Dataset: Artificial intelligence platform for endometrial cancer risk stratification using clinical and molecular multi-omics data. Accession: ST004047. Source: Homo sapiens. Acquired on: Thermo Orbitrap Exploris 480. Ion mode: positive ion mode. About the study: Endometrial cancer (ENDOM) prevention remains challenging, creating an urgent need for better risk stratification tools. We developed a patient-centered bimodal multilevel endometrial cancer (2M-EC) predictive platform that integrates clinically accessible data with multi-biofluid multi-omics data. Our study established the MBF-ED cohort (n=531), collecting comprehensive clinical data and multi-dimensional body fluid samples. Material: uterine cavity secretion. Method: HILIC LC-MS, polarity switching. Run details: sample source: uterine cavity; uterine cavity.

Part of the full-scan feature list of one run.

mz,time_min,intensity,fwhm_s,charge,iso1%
84.621,2.10,1.3e6,13,-,-
760.491,2.10,6.1e5,9,-,-
579.733,2.10,5.1e5,19,-,-
84.398,2.11,4.6e6,7,-,-
172.153,2.11,2.4e6,10,-,-
288.254,2.11,1.1e6,53,-,-
613.341,2.11,5.9e5,19,-,-
859.579,2.11,5.6e5,16,-,-
282.120,2.12,2.3e6,17,-,-
763.593,2.12,1.7e6,17,-,-
429.377,2.12,1.3e6,28,-,-
212.237,2.12,1.3e6,14,-,-
692.406,2.12,1.3e6,20,-,-
598.453,2.12,6.9e5,11,-,-
747.609,2.12,6.9e5,12,-,-
751.019,2.12,6.0e5,20,-,-
603.082,2.12,5.4e5,4,-,-
452.296,2.12,4.9e5,13,-,-
154.123,2.14,1.1e6,11,-,-
629.314,2.14,9.6e5,12,-,-
786.043,2.14,8.1e5,10,-,-
204.105,2.14,5.4e5,15,-,-
743.541,2.15,7.1e5,13,-,-
72.044,2.15,6.4e5,33,-,-
90.055,2.15,5.9e5,53,-,-
893.084,2.15,4.9e5,9,-,-
88.076,2.15,4.2e5,29,-,-
759.482,2.17,7.1e5,8,-,-
210.058,2.17,6.2e5,19,-,-
86.729,2.17,6.2e5,17,-,-
693.409,2.17,5.2e5,18,-,-
758.641,2.18,8.3e5,7,-,-
529.706,2.18,6.5e5,15,-,-
573.409,2.18,6.0e5,7,-,-
102.092,2.18,5.3e5,8,-,-
508.330,2.18,5.1e5,27,-,-
370.736,2.18,4.9e5,11,-,-
136.940,2.18,3.9e5,7,-,-
742.537,2.19,1.2e6,16,-,-
312.363,2.19,9.3e5,10,-,-
591.358,2.19,9.1e5,17,-,-
95.061,2.19,8.1e5,19,-,-
794.509,2.19,5.1e5,16,-,-
209.173,2.19,5.0e5,53,-,-
147.055,2.19,5.0e5,40,-,-
514.687,2.19,4.9e5,9,-,-
387.304,2.19,4.9e5,17,-,-
539.415,2.19,4.3e5,8,-,-
140.045,2.19,4.3e5,46,-,-
450.358,2.20,5.7e5,16,-,-
639.447,2.20,3.9e5,7,-,-
673.529,2.20,3.8e5,17,-,-
778.536,2.21,1.1e6,32,-,-
721.478,2.21,7.0e5,17,-,-
358.228,2.21,4.2e5,5,-,-
744.553,2.22,3.7e6,10,1,40
746.568,2.22,2.5e6,13,1,38
718.575,2.22,8.2e5,10,1,41
759.977,2.22,4.2e5,4,-,-
600.504,2.22,4.2e5,11,-,-
520.362,2.23,1.4e6,11,-,-
140.082,2.23,1.0e6,13,-,-
521.031,2.26,5.7e5,17,-,-
81.507,2.26,4.5e5,12,-,-
191.082,2.26,4.2e5,24,-,-
453.369,2.27,3.2e6,8,1,27
771.526,2.27,3.0e6,19,2,80
755.540,2.27,1.4e6,9,-,-
520.697,2.27,1.3e6,12,-,-
284.332,2.27,1.3e6,12,1,32
81.395,2.27,1.0e6,11,-,-
716.521,2.27,6.3e5,11,-,-
515.021,2.27,4.4e5,8,-,-
683.473,2.27,4.2e5,4,-,-
402.358,2.27,3.8e5,8,-,-
428.374,2.28,4.3e6,29,-,-
333.144,2.28,3.5e6,31,-,-
347.160,2.28,1.7e6,48,-,-
770.509,2.28,1.4e6,7,-,-
448.342,2.28,1.4e6,30,1,37
824.582,2.28,9.4e5,10,1,43
718.537,2.28,8.7e5,10,1,39
210.185,2.28,6.4e5,11,-,-
752.520,2.28,5.8e5,7,1,68
160.060,2.28,5.1e5,16,-,-
838.509,2.28,4.4e5,7,-,-
244.264,2.28,4.3e5,18,-,-
768.495,2.28,4.2e5,7,-,-
270.073,2.28,4.1e5,12,-,-
317.056,2.28,3.9e5,18,-,-
235.119,2.29,1.5e6,13,-,-
593.739,2.29,7.7e5,9,3,100
805.032,2.29,7.3e5,16,-,-
635.385,2.29,5.1e5,17,-,-
544.381,2.29,4.8e5,10,3,104
562.343,2.29,4.6e5,28,-,-
559.472,2.29,4.2e5,24,-,-
422.348,2.29,4.0e5,21,-,-
112.087,2.30,6.8e5,15,-,-
112.896,2.31,1.5e6,13,-,-
334.148,2.31,7.5e5,21,-,-
575.503,2.31,5.1e5,15,-,-
114.893,2.31,4.6e5,15,-,-
415.357,2.31,3.9e5,13,-,-
256.300,2.32,6.4e5,11,-,-
268.300,2.32,5.2e5,28,-,-
433.368,2.32,4.0e5,14,-,-
736.433,2.34,1.1e6,19,1,41
808.056,2.34,6.6e5,14,-,-
340.107,2.34,6.5e5,20,-,-
826.545,2.34,6.2e5,21,2,91
359.273,2.34,4.4e5,15,-,-
800.580,2.36,1.4e6,13,1,50
258.280,2.36,1.1e6,6,-,-
372.243,2.37,9.6e5,9,-,-
252.109,2.37,8.8e5,11,-,-
228.269,2.37,6.3e5,13,-,-
881.591,2.37,5.9e5,12,-,-
263.070,2.37,4.1e5,15,-,-
575.467,2.37,4.1e5,22,-,-
570.421,2.38,2.9e6,9,1,33
798.565,2.38,2.0e6,9,1,54
816.576,2.38,1.4e6,9,-,-
704.522,2.38,1.2e6,11,1,41
320.295,2.38,1.1e6,4,-,-
279.232,2.38,7.9e5,22,-,-
96.922,2.38,7.3e5,17,-,-
80.948,2.38,7.2e5,23,-,-
120.056,2.38,6.2e5,26,-,-
240.269,2.38,6.0e5,15,-,-
318.279,2.38,3.9e5,9,-,-
720.553,2.39,4.8e5,9,-,-
501.394,2.39,4.2e5,21,1,47
814.559,2.40,2.6e6,9,-,-
535.038,2.40,9.4e5,13,-,-
706.538,2.41,2.7e6,9,1,40
882.093,2.41,5.0e5,11,2,84
170.092,2.42,1.1e6,16,-,-
510.400,2.42,5.7e5,17,-,-
796.550,2.42,5.3e5,5,1,57
208.118,2.44,4.3e6,12,-,-
793.540,2.44,2.7e6,12,2,90
535.372,2.44,1.0e6,11,-,-
212.118,2.44,7.9e5,11,-,-
222.170,2.45,1.3e6,24,-,-
190.107,2.45,9.3e5,9,-,-
154.098,2.45,6.9e5,11,-,-
812.547,2.45,5.8e5,9,1,64
830.070,2.45,5.7e5,11,-,-
535.706,2.46,4.2e5,13,-,-
848.630,2.46,4.0e5,23,-,-
212.165,2.47,2.2e6,22,1,14
438.342,2.47,1.2e6,17,1,30
642.479,2.47,7.4e5,7,1,43
151.061,2.48,2.1e6,11,-,-
772.550,2.48,2.0e6,8,1,43
184.170,2.48,4.7e5,23,-,-
209.121,2.48,4.3e5,13,-,-
873.075,2.50,4.9e5,10,-,-
138.055,2.51,4.4e5,11,-,-
788.546,2.52,2.8e6,8,1,41
826.594,2.52,7.7e5,21,-,-
875.072,2.52,4.2e5,4,-,-
696.437,2.53,3.8e6,13,1,29
184.064,2.53,3.6e6,11,-,-
358.228,2.53,9.3e5,7,-,-
554.426,2.53,8.0e5,13,-,-
202.217,2.53,5.5e5,11,-,-
521.420,2.53,4.8e5,24,-,-
633.256,2.53,4.8e5,13,-,-
421.316,2.53,4.1e5,15,-,-
203.082,2.53,3.9e5,7,-,-
816.592,2.55,1.5e6,11,-,-
780.459,2.55,9.6e5,15,1,51
608.415,2.55,4.5e5,7,3,120
903.606,2.56,8.7e5,3,-,-
886.631,2.56,6.5e5,9,-,-
104.107,2.56,5.5e5,20,-,-
844.619,2.56,4.4e5,7,-,-
679.261,2.56,4.0e5,27,-,-
482.369,2.57,2.6e6,13,1,28
858.599,2.57,2.4e6,9,1,57
854.569,2.57,2.0e6,9,1,49
712.068,2.57,7.7e5,13,-,-
127.050,2.57,6.8e5,23,-,-
952.678,2.57,4.8e5,15,-,-
791.579,2.58,4.0e6,9,-,-
841.579,2.58,1.0e6,9,-,-
176.074,2.58,7.6e5,25,-,-
848.650,2.58,7.0e5,7,-,-
286.311,2.58,6.4e5,5,-,-
125.035,2.58,5.5e5,6,-,-
827.598,2.58,4.6e5,14,-,-
872.077,2.58,4.2e5,8,-,-
821.737,2.58,4.1e5,5,-,-
424.342,2.59,4.7e6,17,1,28
815.553,2.59,2.8e6,11,2,69
856.582,2.59,2.4e6,9,1,44
862.629,2.59,1.2e6,9,-,-
549.713,2.59,1.2e6,7,3,61
